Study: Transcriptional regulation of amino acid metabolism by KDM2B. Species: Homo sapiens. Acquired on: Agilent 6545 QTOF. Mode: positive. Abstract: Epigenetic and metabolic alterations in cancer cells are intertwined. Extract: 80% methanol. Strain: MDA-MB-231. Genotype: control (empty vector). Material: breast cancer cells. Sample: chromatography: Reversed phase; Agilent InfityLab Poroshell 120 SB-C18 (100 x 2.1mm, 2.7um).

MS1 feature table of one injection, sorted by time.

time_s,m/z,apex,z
586,232.153,7.4e5,1
586,643.343,5.0e5,2
586,113.060,4.8e5,-
586,141.091,4.6e5,-
586,204.122,2.8e5,1
586,485.307,2.4e5,3
586,727.456,1.6e5,2
587,410.137,1.6e5,1
588,191.127,1.7e6,1
588,357.234,1.1e6,2
588,101.060,1.0e6,-
588,236.185,9.1e5,1
588,125.096,6.2e5,-
588,208.154,5.9e5,-
588,131.106,3.1e5,-
588,246.205,2.2e5,-
588,696.436,1.9e5,1
588,303.227,1.9e5,-
588,348.722,1.8e5,-
588,151.111,5.3e5,-
588,258.169,4.0e5,-
588,93.070,2.3e5,-
588,213.159,1.6e5,-
590,211.096,3.0e5,-
590,404.263,2.4e5,1
592,114.055,2.8e5,-
592,316.272,2.4e5,2
593,868.137,6.0e5,3
593,348.201,2.8e5,-
593,114.091,2.8e5,-
593,555.285,6.0e5,1
593,215.127,5.4e5,-
593,229.143,1.9e5,-
594,376.232,5.2e5,1
594,260.185,5.2e5,1
594,533.235,1.7e5,2
595,309.227,7.7e5,1
595,518.259,6.8e5,2
595,276.180,5.6e5,-
595,248.149,4.5e5,-
597,217.143,1.1e6,1
597,189.112,6.1e5,-
597,203.127,5.1e5,-
597,185.117,1.9e5,-
597,296.084,7.4e5,1
597,657.382,1.8e5,2
598,243.087,6.4e5,-
598,858.102,1.8e5,3
599,290.159,3.2e5,1
601,379.248,6.7e5,2
601,827.934,3.2e5,2
601,183.101,1.9e5,-
602,552.291,1.6e6,3
602,400.121,9.5e5,1
602,486.005,1.8e5,1
602,377.045,1.2e6,1
602,114.055,2.9e5,-
603,234.206,3.6e5,-
603,136.061,3.0e5,-
605,160.005,3.0e5,-
605,195.137,2.6e5,1
605,230.174,2.6e5,-
605,213.148,2.1e5,-
605,258.206,1.8e5,-
607,425.785,4.1e5,2
607,755.406,2.1e5,3
608,190.143,4.5e5,1
608,173.117,2.4e5,-
609,402.247,2.0e5,1
609,388.232,1.9e5,-
609,358.221,1.6e5,1
610,478.107,7.7e5,1
610,227.127,2.5e5,-
610,297.090,1.8e5,-
610,606.581,1.7e5,2
610,808.437,1.7e5,3
610,510.044,1.6e5,-
610,512.811,2.6e5,2
610,652.834,2.5e5,-
610,903.446,2.4e5,2
610,781.749,1.7e5,3
610,869.442,1.6e5,3
611,392.253,3.4e5,1
611,652.585,2.4e5,-
611,314.128,1.7e5,-
611,652.332,1.7e5,-
612,200.073,2.1e5,-
612,452.201,2.1e5,1
612,334.222,4.8e5,1
612,450.169,2.6e5,1
612,528.145,2.1e5,1
613,306.190,3.4e5,1
614,163.075,1.0e6,1
614,401.262,4.4e5,2
614,290.196,2.0e5,-
614,325.121,1.9e5,-
614,300.180,1.7e5,-
615,304.211,3.7e5,1
615,632.358,2.6e5,2
615,632.106,2.4e5,2
615,114.091,2.5e5,-
615,374.216,2.4e5,1
616,241.203,4.1e5,2
617,229.190,1.9e5,-
619,83.086,4.1e5,-
619,129.127,2.9e5,-
619,450.168,2.2e5,-
619,340.259,2.1e5,2
619,940.435,1.6e5,3
619,143.143,4.9e5,-
619,213.196,1.9e5,-
619,161.153,1.8e5,-
619,139.111,1.7e5,-
620,334.185,4.9e5,1
620,362.217,4.5e5,-
620,251.046,2.1e5,1
620,126.127,1.7e5,-
625,783.405,8.1e5,3
625,392.227,3.8e5,1
625,420.259,3.1e5,1
625,423.274,3.0e5,2
625,189.112,2.0e5,-
626,456.126,1.6e6,1
626,203.127,2.2e5,-
627,177.148,4.6e5,-
627,222.206,1.7e5,-
627,264.144,2.9e5,-
628,712.064,1.9e5,3
628,290.195,1.7e5,-
629,335.010,2.2e5,-
629,534.549,1.6e5,-
629,663.365,2.7e5,3
629,304.175,1.8e5,-
629,185.117,1.8e5,-
630,735.364,3.1e5,3
631,448.289,7.2e5,2
632,394.206,3.3e5,1
633,114.055,2.9e5,-
633,528.146,2.2e5,1
634,933.803,2.0e5,3
634,203.121,2.6e5,-
635,217.136,2.4e5,-
636,334.222,1.7e5,1
637,445.286,2.1e5,2
637,260.184,3.9e5,1
637,575.809,2.7e5,2
637,288.195,2.4e5,-
637,112.112,1.6e5,-
638,179.063,1.2e6,-
638,227.127,3.3e5,-
638,330.226,2.1e5,-
639,304.211,3.0e5,1
639,176.093,2.3e5,-
639,172.152,7.9e5,-
639,689.351,4.6e5,1
639,128.107,4.4e5,-
639,213.196,3.9e5,-
639,689.099,3.0e5,2
639,139.075,2.0e5,-
639,689.851,1.7e5,-
640,242.174,5.5e5,-
640,287.232,3.3e5,-
640,114.091,3.1e5,-
641,666.879,3.6e5,2
641,177.148,2.4e5,-
641,248.185,1.6e5,-
642,682.329,2.2e5,2
643,290.141,3.3e5,1
643,188.129,1.7e5,-
644,528.146,4.1e5,1
644,494.222,2.8e5,1
644,920.508,1.9e5,3
645,690.882,6.7e5,2
645,691.132,6.1e5,-
645,690.632,4.0e5,1
646,216.159,1.6e6,1
646,198.148,9.9e5,-
646,261.216,9.2e5,-
646,183.149,3.0e5,1
646,230.174,2.9e5,-
647,464.373,5.9e5,1
647,467.301,2.2e5,2
647,163.132,1.9e5,-
647,737.880,5.0e5,2
647,277.127,3.2e5,-
648,294.154,1.7e5,-
649,322.185,5.0e5,-
649,334.185,2.6e5,1
649,396.801,2.3e5,2
649,353.047,2.1e5,1
649,420.318,4.5e5,-
649,350.217,4.3e5,1
649,819.481,3.4e5,2
649,778.443,2.7e5,2
652,472.231,7.0e5,2
652,879.034,2.4e5,-
652,878.633,2.1e5,1
652,480.744,1.7e5,2
653,213.196,1.1e6,1
653,878.836,2.6e5,-
654,864.484,3.0e5,2
654,340.221,5.4e5,2
654,316.211,2.3e5,-
654,111.080,2.1e5,-
654,189.112,2.0e5,-
654,230.211,1.8e5,-
655,185.153,4.4e5,-
655,412.219,2.2e5,2
655,167.142,2.2e5,-
656,478.106,1.7e6,1
656,297.089,8.5e5,1
656,823.434,4.5e5,1
656,911.243,3.3e5,1
656,352.132,3.3e5,-
656,510.044,3.0e5,1
656,501.183,3.0e5,1
656,200.164,2.8e5,-
656,160.042,1.5e6,-
656,335.105,1.5e6,1
656,380.163,7.9e5,1
656,528.179,3.0e5,1
656,472.119,2.3e5,1
656,157.133,2.0e5,-
657,132.958,5.5e5,-
657,425.136,3.1e5,-
659,264.104,9.9e5,1
659,404.263,2.2e5,-
659,251.073,1.9e5,-
660,252.122,1.6e5,-
660,342.263,1.6e5,-
661,91.039,2.9e5,-
661,183.149,2.4e5,-
662,139.111,1.7e5,-
664,220.154,4.0e5,-
664,231.159,2.2e5,-
664,157.122,2.1e5,-
664,730.078,2.0e5,3
665,117.091,1.1e6,-
665,185.153,6.1e5,1
665,167.143,3.9e5,1
665,230.211,2.3e5,-
665,233.117,2.3e5,-
666,663.860,1.3e6,2
666,663.608,9.9e5,2
666,884.475,8.4e5,3
666,202.179,7.5e5,-
666,425.136,2.9e5,1
666,114.055,2.8e5,-
666,364.232,1.6e5,-
668,274.200,4.2e5,1
668,243.158,3.0e5,-
668,229.143,2.7e5,-
668,246.169,2.0e5,-
669,463.206,3.1e5,1
671,766.697,2.4e5,-
671,292.175,2.3e5,-
671,299.232,1.9e5,-
671,867.669,1.8e5,2
671,255.169,5.3e5,1
671,867.922,1.8e5,-
672,204.123,1.0e6,1
672,113.060,8.7e5,-
673,179.106,9.8e5,-
673,196.133,3.8e5,-
673,169.086,2.4e5,-
673,416.264,1.7e5,1
674,220.154,1.0e6,1
674,260.185,4.4e5,-
674,203.127,3.8e5,-
674,105.072,3.4e5,-
674,217.143,3.0e5,-
674,766.778,2.3e5,-
674,830.675,1.8e5,-
675,231.159,7.7e5,-
675,712.149,1.8e5,-
676,183.101,1.7e5,-
676,127.039,2.1e5,-
677,91.056,3.1e5,-
677,766.699,2.1e5,-
678,699.883,8.4e5,2
678,799.029,1.9e5,-
678,157.122,2.2e5,-
678,798.829,2.2e5,-
678,798.627,2.0e5,-
678,144.065,1.8e5,-
678,998.283,1.7e5,-
679,365.253,2.3e5,-
679,337.222,2.0e5,-
679,856.935,1.7e5,-
679,761.946,1.6e5,-
680,1020.545,2.6e5,-
681,1020.043,5.6e5,-
681,816.236,4.5e5,-
681,816.034,4.5e5,1
681,276.180,4.3e5,-
681,183.149,4.2e5,-
681,1019.789,4.2e5,2
681,304.211,2.2e5,-
681,766.777,2.2e5,-
681,255.158,2.0e5,-
681,761.832,2.0e5,-
681,857.061,1.6e5,-
682,351.212,4.1e5,2
682,362.750,2.5e5,2
682,816.635,1.9e5,-
682,1019.541,1.7e5,-
682,815.834,1.6e5,1
683,816.435,4.1e5,-
683,819.347,2.6e5,-
683,132.958,5.5e5,-
683,181.038,4.5e5,-
683,744.768,3.5e5,-
683,744.951,2.5e5,-
683,910.049,2.0e5,-
683,909.828,1.6e5,3
684,959.878,4.4e5,-
684,959.673,3.7e5,-
684,779.426,3.4e5,-
684,959.476,3.3e5,1
684,235.143,3.1e5,-
684,779.792,2.6e5,-
684,960.075,2.5e5,-
684,960.279,2.3e5,-
684,390.247,1.9e5,-
685,243.206,7.9e5,-
685,819.147,3.5e5,-
685,714.557,3.1e5,-
685,857.571,2.8e5,-
685,940.181,1.8e5,-
685,952.408,1.7e5,-
685,645.371,9.0e5,2
685,169.122,3.0e5,-
685,952.520,1.9e5,-
686,207.137,1.6e5,-
687,105.091,1.5e6,1
687,87.081,1.2e6,-
687,213.195,1.1e6,-
687,183.135,1.1e6,1
687,206.211,7.8e5,-
687,119.107,4.9e5,-
687,101.096,4.6e5,-
687,569.982,4.2e5,3
687,651.128,1.9e5,-
688,769.149,9.4e5,-
688,769.333,8.1e5,-
688,846.064,6.1e5,-
688,779.699,4.4e5,-
688,714.725,3.5e5,-
688,163.111,3.4e5,-
688,939.846,2.8e5,-
688,846.364,2.4e5,-
688,714.892,2.3e5,-
688,769.605,2.2e5,-
688,237.148,2.1e5,-
688,809.073,1.7e5,3
688,460.292,1.6e5,1
688,268.201,1.6e5,-
688,705.304,5.5e5,-
688,769.422,5.2e5,-
688,705.473,3.5e5,-
688,939.737,3.0e5,-
688,259.147,2.8e5,-
688,940.071,2.5e5,-
688,231.116,2.2e5,-
688,939.627,2.0e5,3
689,705.138,5.9e5,-
689,103.131,5.2e5,-
690,910.518,4.4e5,-
690,910.266,4.2e5,2
690,728.615,3.8e5,-
690,728.415,3.4e5,-
690,728.816,2.6e5,-
690,728.214,2.1e5,-
690,729.017,2.1e5,-
690,910.015,2.0e5,1
691,651.051,1.7e5,-
692,383.181,4.7e5,1
692,846.164,4.4e5,-
692,400.207,2.7e5,1
692,428.238,2.4e5,1
693,845.966,3.7e5,-
693,842.244,2.4e5,1
693,1052.550,2.3e5,2
693,842.842,1.6e5,-
693,163.132,1.6e5,-
693,155.106,1.2e6,1
693,165.091,3.4e5,-
693,137.096,2.2e5,-
694,842.442,3.2e5,-
694,1052.800,2.3e5,-
694,842.644,2.2e5,-
696,369.079,2.1e5,1
696,144.065,1.8e5,-
697,183.149,5.3e5,1
697,231.159,4.4e5,-
697,311.148,2.0e5,1
697,276.216,1.7e5,-
700,705.053,2.2e5,-
700,769.422,2.4e5,-
700,1158.608,1.6e5,-
